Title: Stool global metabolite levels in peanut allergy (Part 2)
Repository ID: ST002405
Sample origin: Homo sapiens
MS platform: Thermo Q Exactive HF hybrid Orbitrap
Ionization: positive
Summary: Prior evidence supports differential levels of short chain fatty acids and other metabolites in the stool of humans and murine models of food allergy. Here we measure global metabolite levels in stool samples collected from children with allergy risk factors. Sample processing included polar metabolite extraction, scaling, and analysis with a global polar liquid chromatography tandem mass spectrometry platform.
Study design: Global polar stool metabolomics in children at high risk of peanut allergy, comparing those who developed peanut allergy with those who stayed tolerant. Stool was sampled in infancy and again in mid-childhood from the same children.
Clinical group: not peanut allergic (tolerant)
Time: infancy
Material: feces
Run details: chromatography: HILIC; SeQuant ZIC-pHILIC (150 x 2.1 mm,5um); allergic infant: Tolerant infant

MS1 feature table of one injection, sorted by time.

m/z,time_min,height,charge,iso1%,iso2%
182.0816,7.50,8.1e4,-,-,-
182.0275,7.50,7.8e4,-,-,-
77.9388,7.50,6.9e4,-,-,-
182.0678,7.53,4.4e5,-,-,-
140.0710,7.53,4.4e5,-,-,-
546.1651,7.53,2.8e5,1,24,-
312.1302,7.53,2.5e5,-,-,-
294.1559,7.53,2.3e5,-,-,-
169.0974,7.53,1.3e5,-,-,-
286.1641,7.53,1.3e5,-,-,-
180.1460,7.53,1.0e5,-,-,-
856.8190,7.53,1.0e5,-,-,-
266.1246,7.53,9.4e4,-,-,-
136.9988,7.53,8.8e4,-,-,-
478.2177,7.53,6.9e4,-,-,-
260.1506,7.53,6.6e4,-,-,-
236.1843,7.55,1.7e5,-,-,-
275.1376,7.55,1.1e5,-,-,-
100.1126,7.55,1.1e5,-,-,-
812.3034,7.55,9.9e4,-,-,-
344.1453,7.55,8.6e4,-,-,-
131.7421,7.55,7.9e4,-,-,-
203.1034,7.57,2.6e5,-,-,-
81.0535,7.57,2.4e5,-,-,-
87.1005,7.57,2.4e5,-,-,-
244.1283,7.57,2.4e5,-,-,-
242.1491,7.57,2.3e5,-,-,-
340.1256,7.57,1.6e5,-,-,-
90.0920,7.57,1.5e5,-,-,-
327.0070,7.57,1.4e5,-,-,-
256.1378,7.57,1.3e5,-,-,-
138.0264,7.57,1.3e5,-,-,-
73.0292,7.57,1.3e5,-,-,-
259.1298,7.57,1.2e5,-,-,-
259.1754,7.57,1.2e5,-,-,-
275.1399,7.57,1.1e5,-,-,-
129.0550,7.57,1.1e5,-,-,-
101.0797,7.57,9.3e4,-,-,-
376.2328,7.57,8.8e4,-,-,-
146.0812,7.57,8.4e4,-,-,-
